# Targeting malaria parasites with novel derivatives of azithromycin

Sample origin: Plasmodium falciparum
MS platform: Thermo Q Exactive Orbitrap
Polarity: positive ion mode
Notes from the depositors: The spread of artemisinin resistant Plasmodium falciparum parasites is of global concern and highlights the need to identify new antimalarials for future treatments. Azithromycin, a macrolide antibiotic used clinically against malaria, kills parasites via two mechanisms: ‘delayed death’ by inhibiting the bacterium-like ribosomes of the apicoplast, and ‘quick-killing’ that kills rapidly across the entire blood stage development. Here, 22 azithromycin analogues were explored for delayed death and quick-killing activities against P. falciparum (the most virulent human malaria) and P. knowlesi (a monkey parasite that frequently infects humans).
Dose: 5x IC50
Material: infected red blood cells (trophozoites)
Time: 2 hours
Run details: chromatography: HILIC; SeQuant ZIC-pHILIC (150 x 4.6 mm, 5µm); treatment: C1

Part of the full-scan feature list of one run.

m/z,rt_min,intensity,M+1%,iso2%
498.402,16.55,4.1e4,-,-
227.129,16.55,4.0e4,-,-
172.985,16.55,3.9e4,-,-
876.537,16.55,3.5e4,-,-
340.830,16.55,2.8e4,-,-
227.156,16.55,2.8e4,-,-
326.280,16.55,2.7e4,-,-
359.237,16.56,1.4e5,21,-
491.300,16.56,9.3e4,-,-
717.466,16.56,5.1e4,-,-
178.123,16.56,3.1e4,-,-
340.315,16.58,4.3e4,-,-
856.545,16.58,3.0e4,-,-
227.206,16.58,2.5e4,-,-
622.644,16.60,3.0e4,-,-
214.850,16.61,6.9e4,-,-
620.649,16.61,6.2e4,-,-
123.055,16.61,3.6e4,-,-
506.698,16.61,3.1e4,-,-
94.930,16.63,1.3e5,-,-
348.786,16.63,1.1e5,-,-
386.740,16.63,5.5e4,-,-
350.783,16.63,4.6e4,-,-
894.505,16.63,3.0e4,-,-
548.698,16.63,2.6e4,-,-
359.739,16.65,8.2e4,-,-
349.766,16.65,5.7e4,-,-
276.156,16.65,2.8e4,-,-
148.061,16.65,2.6e4,-,-
132.077,16.65,2.6e4,-,-
348.140,16.66,8.4e4,-,-
128.071,16.66,3.9e4,-,-
758.577,16.66,2.7e4,-,-
584.089,16.68,4.6e4,-,-
698.546,16.68,3.9e4,-,-
612.667,16.68,3.6e4,-,-
392.287,16.68,3.3e4,-,-
265.886,16.70,2.4e4,-,-
304.162,16.73,5.1e4,-,-
421.174,16.73,2.7e4,-,-
89.071,16.75,2.3e4,-,-
204.134,16.76,1.1e5,-,-
340.426,16.76,2.5e4,-,-
412.795,16.76,2.5e4,-,-
243.981,16.78,5.0e4,-,-
252.806,16.78,3.8e4,-,-
198.923,16.78,3.5e4,-,-
265.131,16.78,3.3e4,-,-
222.153,16.80,9.6e4,-,-
209.069,16.80,4.3e4,-,-
227.218,16.80,4.1e4,-,-
212.068,16.80,4.1e4,-,-
251.164,16.80,4.0e4,-,-
370.766,16.80,3.9e4,-,-
212.134,16.80,3.9e4,-,-
288.007,16.80,3.9e4,-,-
631.338,16.80,3.9e4,-,-
453.258,16.80,3.6e4,-,-
96.928,16.80,3.2e4,-,-
138.919,16.81,9.8e4,-,-
375.261,16.81,4.2e4,66,-
242.090,16.81,4.0e4,-,-
250.808,16.83,1.2e5,-,-
548.697,16.83,3.7e4,-,-
786.568,16.84,2.9e4,-,-
290.800,16.86,4.4e4,-,-
312.808,16.88,5.5e4,-,-
338.832,16.88,3.7e4,-,-
412.763,16.88,3.7e4,-,-
596.702,16.88,2.8e4,-,-
234.834,16.89,6.1e4,-,-
658.567,16.89,5.9e4,-,-
658.612,16.91,6.8e4,-,-
279.686,16.91,2.9e4,-,-
376.788,16.91,2.6e4,-,-
299.712,16.91,2.5e4,-,-
102.128,16.93,9.1e4,-,-
721.337,16.93,5.8e4,-,-
236.149,16.93,5.1e4,-,-
232.842,16.93,4.0e4,-,-
314.788,16.93,3.3e4,-,-
512.721,16.93,3.0e4,-,-
313.143,16.93,2.6e4,-,-
178.874,16.94,8.6e4,-,-
658.701,16.94,6.4e4,-,-
302.899,16.94,2.8e4,-,-
770.588,16.94,2.5e4,-,-
522.672,16.96,3.3e4,-,-
350.763,16.96,3.1e4,-,-
432.767,16.96,3.0e4,-,-
340.315,16.96,3.0e4,-,-
696.657,16.96,2.6e4,-,-
232.141,16.99,1.1e5,-,-
586.653,16.99,3.4e4,-,-
130.123,16.99,3.1e4,-,-
242.642,17.01,8.9e4,24,-
306.774,17.01,3.1e4,-,-
203.053,17.01,2.6e4,-,-
334.790,17.01,2.6e4,-,-
438.788,17.01,2.4e4,-,-
276.832,17.03,4.4e4,-,-
744.082,17.03,2.8e4,-,-
396.789,17.03,2.6e4,-,-
324.691,17.04,3.9e4,-,-
227.139,17.04,3.2e4,-,-
212.063,17.04,2.5e4,-,-
298.993,17.08,5.8e4,-,-
278.064,17.08,5.7e4,-,-
340.191,17.08,4.8e4,-,-
227.218,17.08,3.7e4,-,-
231.124,17.08,2.5e4,-,-
372.545,17.09,3.6e4,-,-
336.949,17.09,3.5e4,-,-
332.258,17.09,2.8e4,-,-
190.108,17.09,2.7e4,-,-
261.037,17.11,3.5e4,-,-
496.746,17.11,2.3e4,-,-
340.177,17.13,4.7e4,-,-
212.055,17.13,3.0e4,-,-
532.723,17.13,2.7e4,-,-
358.835,17.13,2.7e4,-,-
145.142,17.14,2.6e4,-,-
453.258,17.14,2.3e4,-,-
300.707,17.16,3.1e4,-,-
770.587,17.16,2.8e4,-,-
142.590,17.16,2.6e4,-,-
216.868,17.21,6.4e4,-,-
298.813,17.21,4.3e4,-,-
682.518,17.21,3.9e4,-,-
340.294,17.23,3.9e4,-,-
146.165,17.26,1.2e5,-,-
100.112,17.26,9.0e4,-,-
340.718,17.26,3.6e4,-,-
218.111,17.28,3.4e4,-,-
100.039,17.28,2.4e4,-,-
289.162,17.29,6.7e4,-,-
123.055,17.29,3.5e4,-,-
215.007,17.31,1.6e5,-,-
165.055,17.31,3.4e4,-,-
350.763,17.33,2.6e4,-,-
302.565,17.34,4.8e4,-,-
114.091,17.34,4.2e4,-,-
212.056,17.34,3.6e4,-,-
453.258,17.34,2.3e4,-,-
252.962,17.34,2.3e4,-,-
212.068,17.34,2.3e4,-,-
134.045,17.36,8.9e4,-,-
340.417,17.36,2.4e4,-,-
143.154,17.38,3.0e4,-,-
173.129,17.38,2.7e4,-,-
250.843,17.38,2.7e4,-,-
340.192,17.39,6.8e4,38,-
227.138,17.39,4.4e4,-,-
453.239,17.39,4.0e4,-,-
160.901,17.41,1.3e5,-,-
227.131,17.41,5.0e4,-,-
566.717,17.41,3.3e4,-,-
453.429,17.41,2.7e4,-,-
461.858,17.41,2.6e4,-,-
435.331,17.41,2.5e4,-,-
151.032,17.43,2.4e4,-,-
227.206,17.43,2.3e4,-,-
453.292,17.44,4.3e4,-,-
212.062,17.44,3.3e4,-,-
163.075,17.44,2.3e4,-,-
280.162,17.46,3.8e4,-,-
506.696,17.46,3.6e4,-,-
233.042,17.46,3.3e4,-,-
631.293,17.46,3.2e4,-,-
296.834,17.46,2.8e4,-,-
332.811,17.48,5.4e4,-,-
302.899,17.48,3.6e4,-,-
221.042,17.48,3.5e4,-,-
212.134,17.48,3.2e4,-,-
94.930,17.49,1.1e5,-,-
307.083,17.51,2.8e4,-,-
354.793,17.51,2.6e4,-,-
163.133,17.51,2.3e4,-,-
194.877,17.53,4.0e4,-,-
212.129,17.53,3.0e4,-,-
227.157,17.53,3.0e4,-,-
227.129,17.53,2.6e4,-,-
316.836,17.54,3.7e4,-,-
454.849,17.54,2.3e4,-,-
613.158,17.56,3.3e4,-,-
261.037,17.59,4.8e4,-,-
230.853,17.59,3.9e4,-,-
298.993,17.59,2.5e4,-,-
196.878,17.61,1.3e5,-,-
218.111,17.63,3.5e4,-,-
528.759,17.63,2.6e4,-,-
277.103,17.64,3.8e4,-,-
227.213,17.64,3.5e4,-,-
299.713,17.64,3.2e4,-,-
162.900,17.64,2.5e4,-,-
340.340,17.66,7.2e4,-,-
182.154,17.66,2.5e4,-,-
206.139,17.66,2.3e4,-,-
375.260,17.68,5.4e4,-,-
270.845,17.68,2.3e4,-,-
212.078,17.70,3.0e4,-,-
453.258,17.70,2.8e4,-,-
227.145,17.70,2.7e4,-,-
200.894,17.70,2.6e4,-,-
294.856,17.71,9.7e4,-,-
236.168,17.71,3.1e4,-,-
340.424,17.71,2.8e4,-,-
342.265,17.73,3.9e4,-,-
263.088,17.73,3.6e4,-,-
265.886,17.73,2.4e4,-,-
218.860,17.76,3.9e4,-,-
452.764,17.76,3.1e4,-,-
332.258,17.76,3.0e4,-,-
340.804,17.78,2.5e4,-,-
340.294,17.80,4.5e4,-,-
318.682,17.80,3.0e4,-,-
550.742,17.81,3.6e4,-,-
234.869,17.81,2.7e4,-,-
174.887,17.83,3.7e4,-,-
158.922,17.85,1.2e5,-,-
412.795,17.85,2.4e4,-,-
340.335,17.86,7.0e4,-,-
227.217,17.86,5.3e4,-,-
453.459,17.86,4.2e4,-,-
340.191,17.88,7.8e4,-,-
278.882,17.88,6.5e4,-,-
414.813,17.88,4.4e4,-,-
398.833,17.88,2.5e4,-,-
144.927,17.90,6.6e4,-,-
512.785,17.90,2.5e4,-,-
287.028,17.91,4.2e4,-,-
271.054,17.91,3.4e4,-,-
280.162,17.91,2.9e4,-,-
218.896,17.91,2.3e4,-,-
249.072,17.93,9.2e4,-,-
233.924,17.93,2.5e4,-,-
340.328,17.95,1.0e5,-,-
227.213,17.95,7.6e4,-,-
453.452,17.95,6.0e4,-,-
212.130,17.95,6.0e4,-,-
227.129,17.95,4.7e4,-,-
212.055,17.95,3.5e4,-,-
327.009,17.95,3.4e4,-,-
97.991,17.96,7.4e4,-,-
250.188,17.96,2.8e4,-,-
132.077,17.96,2.5e4,-,-
375.764,17.98,2.6e4,-,-
180.904,18.01,7.5e4,-,-
178.903,18.01,4.4e4,-,-
392.287,18.01,3.5e4,-,-
297.917,18.01,2.5e4,-,-
256.900,18.03,4.1e4,-,-
342.266,18.03,3.8e4,-,-
337.172,18.05,6.6e4,-,-
198.906,18.05,3.0e4,-,-
205.086,18.05,2.7e4,-,-
738.623,18.07,3.2e4,-,-
414.806,18.07,2.6e4,-,-
392.824,18.07,2.4e4,-,-
214.880,18.08,3.5e4,-,-
300.707,18.08,2.7e4,-,-
436.786,18.08,2.5e4,-,-
299.713,18.08,2.4e4,-,-
302.565,18.10,5.8e4,-,-
453.292,18.10,5.2e4,-,-
475.325,18.10,4.7e4,-,-
151.033,18.10,3.1e4,-,-
212.078,18.12,3.1e4,-,-
177.958,18.13,3.6e4,-,-
162.929,18.13,3.5e4,-,-
240.925,18.13,3.3e4,-,-
398.325,18.13,3.1e4,-,-
142.948,18.15,1.1e5,-,-
164.930,18.15,4.2e4,-,-
302.899,18.15,3.5e4,-,-
304.248,18.15,3.2e4,-,-
176.924,18.15,2.3e4,-,-
262.907,18.18,3.7e4,-,-
156.102,18.18,3.4e4,-,-
313.143,18.18,2.8e4,-,-
526.374,18.22,2.5e4,-,-
227.206,18.23,3.0e4,-,-
340.092,18.23,2.5e4,-,-
212.123,18.23,2.3e4,-,-
412.796,18.25,3.1e4,-,-
173.129,18.25,2.3e4,-,-
244.202,18.27,2.6e4,-,-
257.152,18.28,2.9e4,-,-
114.055,18.28,2.4e4,-,-
462.850,18.30,3.0e4,-,-
496.802,18.30,2.9e4,-,-
195.968,18.30,2.6e4,-,-
128.954,18.32,3.4e4,-,-
398.820,18.32,2.9e4,-,-
262.897,18.32,2.6e4,-,-
196.134,18.32,2.5e4,-,-
217.068,18.32,2.4e4,-,-
357.283,18.33,4.4e4,-,-
340.328,18.35,6.7e4,-,-
217.950,18.35,4.0e4,-,-
227.213,18.37,4.4e4,-,-
146.980,18.37,3.7e4,-,-
180.894,18.37,3.7e4,-,-
188.116,18.39,7.9e4,-,-
158.913,18.39,7.4e4,-,-
177.055,18.39,3.5e4,-,-
90.091,18.39,2.8e4,-,-
414.789,18.39,2.7e4,-,-
190.108,18.39,2.4e4,-,-
340.102,18.39,2.3e4,-,-
342.266,18.40,4.6e4,-,-
351.751,18.40,2.7e4,-,-
375.224,18.42,3.0e4,-,-
227.219,18.44,4.5e4,-,-
172.133,18.44,3.4e4,-,-
212.135,18.44,2.6e4,-,-
340.178,18.45,6.2e4,-,-
227.130,18.45,4.1e4,-,-
453.219,18.45,3.8e4,-,-
212.056,18.45,3.5e4,-,-
454.848,18.45,2.3e4,-,-
393.312,18.47,3.6e4,-,-
474.807,18.49,2.6e4,-,-
340.680,18.50,2.6e4,-,-
173.081,18.52,4.3e4,-,-
497.337,18.52,4.1e4,-,-
265.886,18.52,2.9e4,-,-
398.809,18.54,3.0e4,-,-
137.983,18.55,7.4e4,-,-
452.827,18.55,3.3e4,-,-
375.763,18.55,2.7e4,-,-
139.050,18.55,2.7e4,-,-
469.842,18.55,2.5e4,-,-
212.068,18.55,2.4e4,-,-
176.962,18.57,1.0e5,-,-
343.306,18.57,8.1e4,12,-
152.057,18.57,3.9e4,-,-
349.892,18.57,2.5e4,-,-
372.858,18.57,2.3e4,-,-
642.392,18.57,2.3e4,-,-
321.701,18.59,1.0e5,-,-
309.094,18.59,3.7e4,-,-
227.194,18.59,3.1e4,-,-
212.061,18.59,2.4e4,-,-
252.977,18.60,4.7e4,-,-
378.057,18.60,2.8e4,-,-
236.985,18.60,2.5e4,-,-
258.110,18.62,2.7e4,-,-
90.055,18.62,2.6e4,-,-
211.133,18.62,2.5e4,-,-
167.107,18.62,2.3e4,-,-
213.178,18.64,4.6e4,-,-
322.202,18.64,3.7e4,-,-
302.899,18.64,3.4e4,-,-
227.139,18.64,3.3e4,-,-
682.519,18.64,3.2e4,-,-
227.206,18.64,2.7e4,-,-
210.149,18.64,2.6e4,-,-
212.112,18.65,7.1e4,-,-
148.060,18.65,4.3e4,-,-
356.076,18.67,5.9e4,-,-
221.117,18.67,3.8e4,-,-
382.838,18.67,2.8e4,-,-
227.157,18.69,3.5e4,-,-
240.906,18.70,3.4e4,-,-
326.281,18.70,2.7e4,-,-
340.804,18.72,3.5e4,-,-
193.988,18.72,2.8e4,-,-
257.152,18.72,2.6e4,-,-
452.360,18.74,4.6e4,-,-
116.011,18.74,4.0e4,-,-
212.078,18.74,3.6e4,-,-
474.802,18.74,3.2e4,-,-
430.887,18.74,2.8e4,-,-
293.935,18.74,2.5e4,-,-
340.180,18.75,6.5e4,-,-
183.065,18.75,6.4e4,-,-
165.055,18.75,6.1e4,-,-
212.128,18.75,5.2e4,-,-
227.213,18.75,5.1e4,-,-
130.050,18.75,4.9e4,-,-
227.131,18.75,4.0e4,-,-
453.221,18.75,4.0e4,-,-
212.056,18.75,3.7e4,-,-
133.028,18.75,3.4e4,-,-
215.094,18.75,3.3e4,-,-
132.102,18.75,2.7e4,-,-
116.107,18.75,2.7e4,-,-
236.181,18.75,2.6e4,-,-
211.108,18.75,2.5e4,-,-
142.939,18.77,1.5e5,-,-
236.985,18.77,3.2e4,-,-
248.022,18.77,2.7e4,-,-
257.932,18.79,6.4e4,-,-
310.243,18.79,3.1e4,-,-
275.924,18.79,2.8e4,-,-
518.763,18.79,2.7e4,-,-
350.267,18.79,2.5e4,-,-
239.128,18.81,7.4e4,-,-
302.565,18.81,5.8e4,-,-
